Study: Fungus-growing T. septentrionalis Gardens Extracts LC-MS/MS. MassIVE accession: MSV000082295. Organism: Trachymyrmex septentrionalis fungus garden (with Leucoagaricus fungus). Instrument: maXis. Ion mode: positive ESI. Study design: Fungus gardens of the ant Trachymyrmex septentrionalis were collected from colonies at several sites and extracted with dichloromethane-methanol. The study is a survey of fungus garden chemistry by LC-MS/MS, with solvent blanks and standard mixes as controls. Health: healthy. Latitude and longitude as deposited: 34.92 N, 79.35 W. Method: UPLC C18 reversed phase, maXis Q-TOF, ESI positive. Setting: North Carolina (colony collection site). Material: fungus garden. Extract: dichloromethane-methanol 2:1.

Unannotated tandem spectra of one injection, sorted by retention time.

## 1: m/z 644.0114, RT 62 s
++++ (>60%): [148.0471; 215.0179; 258.1174; 302.0390; 454.4114; 602.0344]
+++ (25-60%): [393.1215; 411.1732; 415.9329; 434.9575; 478.9953; 529.1062; 538.8305; 540.9589; 545.6095; 582.0288; 622.0237; 633.7435; 640.9982]

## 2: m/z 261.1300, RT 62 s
++++ (>60%): [261.1273]
++ (5-25%): [98.9725; 119.0478; 130.0613; 143.9801; 164.0480; 215.0166; 218.9427; 219.8665]
+ (<5%): [223.0407]

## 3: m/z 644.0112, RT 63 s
++++ (>60%): [644.0027]
+++ (25-60%): [602.0244]
++ (5-25%): [240.0682; 247.9944; 298.9683; 301.0922; 305.1441; 311.9085; 340.9634; 362.1200; 410.7846; 436.9075; 455.9989; 468.9691; 471.2490; 476.0480; 481.1368; 504.8211; 505.4537; 540.0069; 541.0008; 582.0169; 603.0611; 607.9176; 617.9588]

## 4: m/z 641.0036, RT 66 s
++++ (>60%): [602.0193]
++ (5-25%): [120.9730; 228.8968; 256.9576; 324.0762; 394.9958; 419.0771; 457.6875; 465.8116; 502.9696; 539.9916; 540.0262; 555.9883; 582.0502; 592.7845; 593.3627; 602.9523; 603.0245; 607.0161; 617.9997; 628.1061]

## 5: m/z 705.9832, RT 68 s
++++ (>60%): [602.0199; 644.0126; 705.9871]
+++ (25-60%): [685.9686]
++ (5-25%): [226.9895; 229.1229; 238.0447; 251.0317; 278.9244; 363.1598; 387.9124; 444.9888; 481.9941; 518.0103; 518.0472; 533.9398; 549.9557; 582.0212; 584.6526; 594.8264; 604.0093; 619.9738; 644.2106; 650.1096; 659.9716; 661.9720; 683.9932; 688.3431]

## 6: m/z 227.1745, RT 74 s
++++ (>60%): [100.1105]
+++ (25-60%): [209.1640]
++ (5-25%): [100.0761; 107.0562; 116.9715; 139.0505; 145.0288; 197.9431; 199.1833; 209.1342]
+ (<5%): [139.0743; 164.0668; 167.0144]

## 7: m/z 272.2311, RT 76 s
++++ (>60%): [100.1107; 227.1751]
+++ (25-60%): [209.1645]
++ (5-25%): [101.1141; 210.1685; 228.1808]
+ (<5%): [101.1302; 111.0426; 129.0651; 139.0857; 198.8567; 229.1807]

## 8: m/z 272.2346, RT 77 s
++++ (>60%): [100.1126; 209.1644; 227.1733]
++ (5-25%): [210.1664; 228.1764]
+ (<5%): [101.1119; 118.1428; 139.1153; 156.1257; 186.0302; 188.9218; 195.0933; 210.2089; 229.1827; 230.1837; 231.1839]

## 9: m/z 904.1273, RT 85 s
++++ (>60%): [644.0110]
++ (5-25%): [140.0673; 281.2064; 283.1025; 284.1096; 374.8940; 378.8064; 527.9456; 539.6881; 643.9349; 645.0123; 676.4353; 705.9841]
+ (<5%): [283.0577; 391.3072; 481.1883; 485.4155; 496.0366; 594.1661; 643.6269; 691.0833; 730.0543; 747.8388; 776.0355]

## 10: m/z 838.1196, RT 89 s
++++ (>60%): [622.0325]
+++ (25-60%): [217.0935; 623.0353]
++ (5-25%): [144.0803; 146.0824; 156.0726; 197.0322; 218.1089; 234.9349; 299.9453; 337.0862; 379.8206; 502.1446; 518.0392; 540.0392; 556.9709; 569.9833; 580.6597; 596.0264; 597.0609; 624.0134; 644.0094]
+ (<5%): [145.0847; 393.8920; 524.9908; 544.9345; 544.9931; 666.1003]

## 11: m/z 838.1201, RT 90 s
++++ (>60%): [622.0294]
++ (5-25%): [144.0804; 217.0966; 218.0929; 623.0233]
+ (<5%): [145.0860; 644.0127]

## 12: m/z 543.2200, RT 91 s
++++ (>60%): [283.1062; 317.0835]
+++ (25-60%): [299.0701; 335.0891]
++ (5-25%): [135.1140; 144.0838; 153.1034; 172.0915; 173.0602; 173.1090; 212.0956; 220.0544; 232.0328; 259.8079; 265.9464; 270.8700; 272.0983; 281.1100; 281.1446; 284.1028; 295.0675; 300.0739; 318.0901; 331.2056; 344.2501; 345.0278; 372.1172; 393.1857]

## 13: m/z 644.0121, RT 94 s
++++ (>60%): [602.0184; 644.0126]
+++ (25-60%): [582.0233; 639.9657]
++ (5-25%): [335.0423; 346.9138; 372.8910; 376.1129; 384.1023; 393.9744; 424.1985; 433.9875; 447.4316; 457.9801; 475.2942; 476.0070; 482.9747; 486.2526; 510.9521; 515.9291; 518.0007; 558.0121; 579.7629; 583.0188; 599.9601; 615.3082; 617.9437]

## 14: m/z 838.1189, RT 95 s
++++ (>60%): [622.0312]
++ (5-25%): [144.0803; 217.0970; 623.0350; 644.0116]
+ (<5%): [218.1019; 540.0115; 624.0317]

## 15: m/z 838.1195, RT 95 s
++++ (>60%): [622.0295]
++ (5-25%): [144.0799; 217.0976; 623.0312; 644.0096]
+ (<5%): [540.0073; 624.0336]

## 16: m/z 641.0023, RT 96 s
++++ (>60%): [602.0184]
+++ (25-60%): [641.0085]
++ (5-25%): [140.0639; 238.9930; 302.7440; 312.9431; 348.9966; 370.7402; 380.7936; 396.8423; 407.1128; 408.1570; 431.9744; 443.1286; 455.9890; 461.9243; 540.0248; 562.0187; 579.0789; 582.0061; 582.0600; 601.9214; 602.2061; 602.9603; 603.0377; 603.0759; 604.0291; 619.9594]

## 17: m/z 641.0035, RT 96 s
++++ (>60%): [602.0292; 603.0211]
+++ (25-60%): [371.9610; 392.9786; 582.0235]
++ (5-25%): [217.0992; 269.9436; 315.0659; 362.1058; 377.9718; 378.9697; 380.9267; 412.0568; 439.1328; 445.0338; 455.9892; 478.0042; 518.0309; 522.2549; 539.9595; 539.9943; 551.1617; 562.0099; 593.2999; 637.9608]

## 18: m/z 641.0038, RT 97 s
++++ (>60%): [602.0248]
+++ (25-60%): [218.0056; 582.0074; 622.0367]
++ (5-25%): [165.9442; 272.0888; 351.9642; 383.0506; 383.8106; 388.9945; 393.9040; 445.9924; 455.2468; 457.9830; 465.0392; 465.8918; 483.1577; 518.0137; 528.9547; 540.0012; 542.0311; 558.2872; 560.9125; 583.0076; 601.9304; 602.1145; 603.0156; 637.9873]

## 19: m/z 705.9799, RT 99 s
++++ (>60%): [644.0115]
+++ (25-60%): [602.0157; 685.9615]
++ (5-25%): [180.1025; 214.9161; 285.1735; 289.1643; 362.9527; 374.0658; 448.9223; 451.1646; 455.9940; 471.0201; 472.6761; 518.0133; 519.9974; 546.1350; 579.9691; 581.9639; 585.1438; 622.0355; 624.4775; 642.4789; 643.4405; 645.9615; 657.9733; 659.9626; 703.2833]

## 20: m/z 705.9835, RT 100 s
++++ (>60%): [602.0175; 644.0092; 705.9866]
+++ (25-60%): [582.0204; 703.9709]
++ (5-25%): [223.1028; 374.7797; 374.9989; 435.8026; 454.9060; 518.0071; 533.9380; 536.9054; 539.9982; 573.9065; 582.0671; 593.9316; 601.9741; 602.9988; 619.8346; 638.0035; 643.8113; 647.0199; 657.9847; 659.3065; 665.9885; 685.9401; 685.9875]

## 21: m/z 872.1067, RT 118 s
++++ (>60%): [644.0085]
++ (5-25%): [162.8946; 251.0778; 269.9028; 285.0598; 531.4295; 535.0539; 630.9914; 644.9707; 645.0089; 647.0253; 658.7030; 677.9845; 705.9881; 711.9186; 713.9487; 725.2742; 731.2044; 752.0369; 812.8732]

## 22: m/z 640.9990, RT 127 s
++++ (>60%): [602.0197]
++ (5-25%): [147.0728; 221.0292; 273.0832; 304.7239; 341.0904; 371.9890; 391.9060; 436.0486; 456.0024; 475.3244; 477.9907; 479.2384; 520.0079; 522.0009; 528.1582; 540.0060; 545.0048; 547.7996; 549.0663; 551.1108; 581.9987; 582.0637; 596.2606; 603.0263; 619.9651; 631.5018; 637.9462]

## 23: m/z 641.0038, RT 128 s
++++ (>60%): [602.0273]
+++ (25-60%): [246.0834; 524.2769; 640.9969]
++ (5-25%): [146.0091; 313.9656; 331.2106; 399.9231; 415.9744; 456.8767; 477.0934; 478.9667; 479.9966; 518.0148; 560.9694; 582.0114; 583.9348; 586.6088; 595.9689; 602.1269; 603.0496; 603.9349; 604.0317; 619.9609; 625.1298; 633.6743; 638.0104; 638.3116]

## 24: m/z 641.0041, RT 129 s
++++ (>60%): [602.0127]
++ (5-25%): [311.8311; 330.9955; 331.9450; 339.9568; 351.9607; 394.1577; 395.9307; 413.9606; 455.9771; 456.9208; 459.9892; 472.7647; 478.9774; 499.9893; 504.8850; 521.0162; 540.0410; 550.7631; 555.0438; 557.9777; 562.0210; 582.0406; 603.0245; 622.0411; 630.9880; 641.0112]
+ (<5%): [384.9192]

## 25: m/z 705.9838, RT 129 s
++++ (>60%): [644.0213; 705.9927]
+++ (25-60%): [602.0309]
++ (5-25%): [139.9928; 170.1702; 185.0054; 269.9447; 346.8988; 393.9740; 411.8538; 472.8840; 498.7466; 517.9885; 518.0239; 581.9990; 582.0291; 601.9246; 603.0149; 603.0703; 617.9989; 639.9536; 645.0190; 650.9741; 663.9988; 665.9929; 685.9701; 686.1917; 686.8550]

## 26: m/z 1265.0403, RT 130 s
++++ (>60%): [644.0067]
++ (5-25%): [211.1320; 258.0361; 533.0568; 542.9223; 616.2153; 622.0035; 645.0173; 804.9515; 882.8244; 889.9808; 907.3099; 941.3726; 971.5670; 983.0904; 991.0408; 1104.9626]
+ (<5%): [636.1527; 643.2862; 890.9026]

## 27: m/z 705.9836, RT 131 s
++++ (>60%): [644.0136; 705.9758]
+++ (25-60%): [602.0207]
++ (5-25%): [117.0543; 175.0412; 235.1366; 313.0116; 369.8943; 378.9625; 384.0350; 393.9724; 464.0757; 475.6791; 515.9602; 518.0072; 553.9366; 569.2086; 582.0120; 584.9681; 621.9843; 622.0204; 640.9912; 645.0154; 645.9385; 658.1050; 685.9604; 687.0004; 690.0137]

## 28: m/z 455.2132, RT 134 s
++++ (>60%): [215.1392]
+++ (25-60%): [213.0871]
++ (5-25%): [129.0681; 156.0442; 166.0586; 167.0818; 169.1333; 215.1813; 215.8528; 216.1459; 223.0809; 241.0691; 243.0986; 246.9669; 250.0543; 262.1263; 286.1230; 320.1155; 329.0231; 361.2294; 436.1795]

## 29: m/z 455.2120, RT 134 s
++++ (>60%): [215.1362]
+++ (25-60%): [195.0782; 216.1380]
++ (5-25%): [121.0912; 169.1304; 195.1955; 209.0865; 213.0812; 215.0894; 229.1473; 242.0737; 255.0878; 257.0478; 260.8846; 263.0039; 276.9863; 292.0841; 292.1293; 320.1142; 323.9822; 391.1846; 399.9688; 415.1274]
+ (<5%): [170.0450; 367.1354]

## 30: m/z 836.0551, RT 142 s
++++ (>60%): [215.0267]
++ (5-25%): [216.0312; 217.0241]
+ (<5%): [214.8807; 214.9831; 215.0708; 216.1327; 218.0943; 218.1202; 283.0744; 361.1864; 416.1459; 431.0828; 461.6861; 513.7838; 526.7817; 540.0130; 597.0300; 612.0933; 622.0308; 664.2560; 707.1298; 713.9495; 722.9819]

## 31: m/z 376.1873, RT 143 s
++++ (>60%): [205.0937; 376.1890]
+++ (25-60%): [271.1405; 334.1798]
++ (5-25%): [124.1111; 128.1028; 128.9072; 172.0915; 173.0876; 190.0765; 205.0584; 206.1068; 222.0795; 272.1404; 279.1030; 289.1502; 290.1441; 313.2065; 314.1370; 317.1565; 332.1733; 361.1534]

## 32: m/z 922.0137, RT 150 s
++++ (>60%): [922.0121]
++ (5-25%): [228.1138; 298.0973; 301.0119; 301.0671; 303.0800; 394.1134; 402.7991; 426.0466; 443.4248; 479.1693; 482.8035; 516.5670; 538.1871; 573.9697; 598.9189; 615.7169; 644.0126; 644.2968; 663.9591; 686.5535; 715.9619; 789.2033; 823.8889; 846.0145; 850.3213; 852.6207; 885.1665]

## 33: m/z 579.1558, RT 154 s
++++ (>60%): [301.0740]
+++ (25-60%): [302.0726]
++ (5-25%): [146.0783; 166.9275; 185.0959; 229.0204; 243.1061; 243.1370; 270.0675; 288.0584; 297.2411; 301.0228; 303.0748; 317.7190; 323.0418; 329.1946; 385.0733; 394.7286; 431.0311; 475.1288; 539.0828]
+ (<5%): [302.7558; 314.1641; 340.0028; 478.2572; 532.0873; 535.2452; 562.2191]

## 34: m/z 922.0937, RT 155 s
++++ (>60%): [301.0718]
++ (5-25%): [292.9717; 302.0794; 303.0647; 595.0389; 644.0228]
+ (<5%): [301.0090; 317.1043; 323.0649; 431.0104; 432.1172; 523.9863; 578.1356; 597.4325; 624.9998; 632.0184; 632.7820; 643.9748; 645.0093; 649.2473; 658.9736; 687.5687; 751.0179; 758.9086; 791.0501; 888.1712; 919.7338; 920.4636]

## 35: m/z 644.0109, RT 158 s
++++ (>60%): [602.0208; 644.0129]
+++ (25-60%): [637.9601]
++ (5-25%): [120.9719; 180.9375; 225.0904; 268.9304; 271.9634; 272.9986; 276.1743; 300.1244; 307.9847; 330.9989; 371.9701; 431.1722; 434.2522; 448.3008; 456.0587; 457.1499; 478.9743; 483.0900; 517.9995; 535.9457; 541.0167; 582.0136; 604.0273; 620.1088; 639.9716]

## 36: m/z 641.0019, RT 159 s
++++ (>60%): [602.0215]
+++ (25-60%): [212.1024; 327.1636]
++ (5-25%): [104.0082; 289.9750; 313.1049; 363.1743; 372.1026; 377.1200; 393.9674; 435.2120; 446.8596; 449.9933; 459.8287; 461.4178; 483.2140; 493.2348; 516.1482; 519.2350; 527.2684; 531.2018; 542.0048; 561.9830; 563.1346; 582.3019; 602.1255; 603.0159; 641.0085]

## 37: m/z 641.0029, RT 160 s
++++ (>60%): [602.0234]
+++ (25-60%): [603.0223]
++ (5-25%): [189.0404; 212.0997; 225.9920; 230.1104; 244.1297; 309.1292; 314.1666; 316.1617; 326.2020; 354.1545; 358.8663; 378.1299; 409.1683; 413.1023; 415.0428; 427.2462; 437.1859; 473.9223; 481.7618; 482.2326; 519.2271; 569.2015; 580.9258; 601.8405; 613.8047; 637.9811]

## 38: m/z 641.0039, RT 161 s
++++ (>60%): [602.0225]
+++ (25-60%): [212.1003; 640.9982]
++ (5-25%): [238.0309; 290.0057; 296.0856; 347.0953; 361.3856; 372.0816; 392.1096; 414.1736; 431.1516; 447.1227; 455.9384; 459.1563; 462.5610; 479.0393; 488.7067; 500.0202; 516.9157; 520.9832; 539.1576; 602.5793; 603.0130; 607.2108; 620.2341; 622.0378; 624.2040]

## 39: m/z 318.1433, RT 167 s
++++ (>60%): [144.0424]
++ (5-25%): [103.0613; 115.0043; 116.0470; 136.0217; 185.0728; 217.1291; 225.1130; 227.1048; 232.0671; 249.1016; 250.0869; 292.9490; 300.9977; 303.1849]
+ (<5%): [223.9776]

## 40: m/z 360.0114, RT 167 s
++++ (>60%): [217.1358]
+++ (25-60%): [116.0699]
++ (5-25%): [120.0842; 122.9764; 129.0215; 131.0837; 165.0650; 198.0067; 200.1187; 209.0158; 217.0525; 236.1125; 242.0763; 245.1306; 249.0802; 250.1088; 260.0240; 263.1158; 263.1359; 263.1649; 277.0566; 301.0329; 304.0354; 304.1503; 308.1529; 309.1476; 315.1608; 342.1542]

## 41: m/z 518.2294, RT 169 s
++++ (>60%): [518.2245]
+++ (25-60%): [467.7047; 487.2292; 496.2054]
++ (5-25%): [280.1681; 314.6701; 332.9595; 355.1177; 363.6554; 364.1685; 383.1924; 388.1881; 410.1924; 444.6901; 445.7027; 457.2261; 459.1802; 468.2107; 478.2096; 485.3522; 487.7216; 488.2229; 496.2363; 496.7241; 498.1901; 498.7323; 509.2329; 509.7338]

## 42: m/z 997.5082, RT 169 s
++++ (>60%): [997.5160]
+++ (25-60%): [314.1731; 474.2094; 475.2146; 684.3446]
++ (5-25%): [266.1294; 446.2039; 524.3061; 571.2682; 656.3566; 685.3533; 686.3413]
+ (<5%): [155.0882; 315.1673; 363.1720; 390.7045; 428.2597; 475.2702; 476.2589; 477.2631; 537.6032; 560.9396; 602.5491; 684.2494; 700.0504; 883.9038; 980.5149; 980.5616]

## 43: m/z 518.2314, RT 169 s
++++ (>60%): [467.7034; 468.2121; 518.2315]
+++ (25-60%): [347.6862; 364.1682; 383.1961; 392.1783; 393.1822; 460.1954; 487.2374; 487.7066; 487.7391; 496.7315]
++ (5-25%): [110.0713; 157.0921; 213.1230; 226.0403; 245.0788; 337.1550; 347.6537; 384.1829; 410.1772; 419.6725; 436.0245; 445.2155; 467.7414; 508.2617; 509.7120]

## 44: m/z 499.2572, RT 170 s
++++ (>60%): [217.1192; 314.1728; 474.2104]
+++ (25-60%): [218.1240; 346.1522; 363.1734; 446.2164; 475.2094]
++ (5-25%): [110.0689; 155.0926; 156.0777; 181.0968; 191.0766; 195.1108; 209.0908; 215.1395; 249.0991; 252.1710; 266.1234; 296.1555; 297.1589; 314.1401; 315.1773; 318.1578; 328.6796; 347.1510; 364.1811; 381.1830]

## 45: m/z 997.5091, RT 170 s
++++ (>60%): [684.3514; 997.5117]
+++ (25-60%): [474.2080; 685.3606]
++ (5-25%): [217.1190; 314.1705; 346.1506; 363.1670; 394.1013; 446.2260; 447.2156; 475.2073; 480.0246; 505.2349; 524.2974; 525.3136; 526.3027; 526.9555; 531.6965; 568.0640; 571.2593; 577.5847; 652.3722; 656.3463; 657.3573; 686.3869; 790.4297; 867.7176]

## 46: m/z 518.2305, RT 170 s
++++ (>60%): [518.2329]
+++ (25-60%): [229.1535; 467.7088; 487.7311; 488.2300; 496.7144]
++ (5-25%): [155.0673; 188.9253; 198.0561; 202.8765; 207.1477; 215.1450; 262.9024; 287.0771; 291.1109; 292.1520; 346.1506; 346.2383; 360.1520; 383.1921; 392.1508; 392.2113; 392.6918; 412.1532; 415.1777; 423.7227; 459.7029; 496.2252]

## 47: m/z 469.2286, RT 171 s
++++ (>60%): [229.1526]
++ (5-25%): [114.0886; 124.1109; 136.9864; 144.0831; 161.0860; 195.0700; 209.1046; 211.0653; 223.0688; 230.1592; 231.8884; 232.9223; 235.1025; 241.0862; 241.1232; 250.0329; 272.1190; 278.1556; 292.1223; 315.0766; 319.1678; 324.2238; 332.2205; 367.9334; 408.1923; 441.1699]
+ (<5%): [211.1387]

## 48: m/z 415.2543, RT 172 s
++++ (>60%): [133.0849; 216.1234]
+++ (25-60%): [159.0650]
++ (5-25%): [110.0681; 117.0910; 123.1114; 130.0450; 139.1257; 145.0501; 156.0831; 177.1086; 184.0954; 198.9938; 199.0865; 202.1075; 211.1478; 212.0932; 238.1209; 241.0652; 261.1226; 263.1240; 264.1397; 272.1359; 282.1137; 285.1095; 289.0442; 331.1090; 391.1759]

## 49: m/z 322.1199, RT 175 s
++++ (>60%): [217.0807]
+++ (25-60%): [280.1075]
++ (5-25%): [118.0854; 143.1196; 151.0381; 152.0356; 159.0827; 165.0503; 183.1101; 184.1149; 185.0705; 189.0461; 217.0565; 218.0854; 219.0733; 228.1026; 235.0891; 236.0958; 246.0472; 276.1165; 279.1116; 282.1875; 310.1360; 322.1189]
+ (<5%): [124.0239; 177.0444; 298.0995; 313.0471]

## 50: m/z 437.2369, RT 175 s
++++ (>60%): [437.2314]
++ (5-25%): [99.0432; 128.8256; 136.9181; 138.9841; 158.8017; 197.0976; 213.1308; 215.1255; 225.1594; 239.1003; 252.0708; 264.1504; 269.1478; 272.0084; 295.1920; 301.8879; 312.1365; 320.0768; 336.1000; 340.2526; 348.8303; 353.1569; 374.8333; 398.2594; 409.2428; 411.9740; 429.1961]

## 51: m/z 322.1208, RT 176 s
++++ (>60%): [217.0797]
++ (5-25%): [95.0834; 113.0095; 129.0918; 133.0277; 143.1203; 147.0750; 152.9346; 156.0987; 163.0349; 165.0510; 167.0840; 198.0351; 211.0661; 219.0889; 222.9063; 233.1515; 235.0919; 240.1059; 248.0830; 258.0991; 259.1220; 280.0914; 280.1165; 310.0350; 322.1204]
+ (<5%): [238.1351]
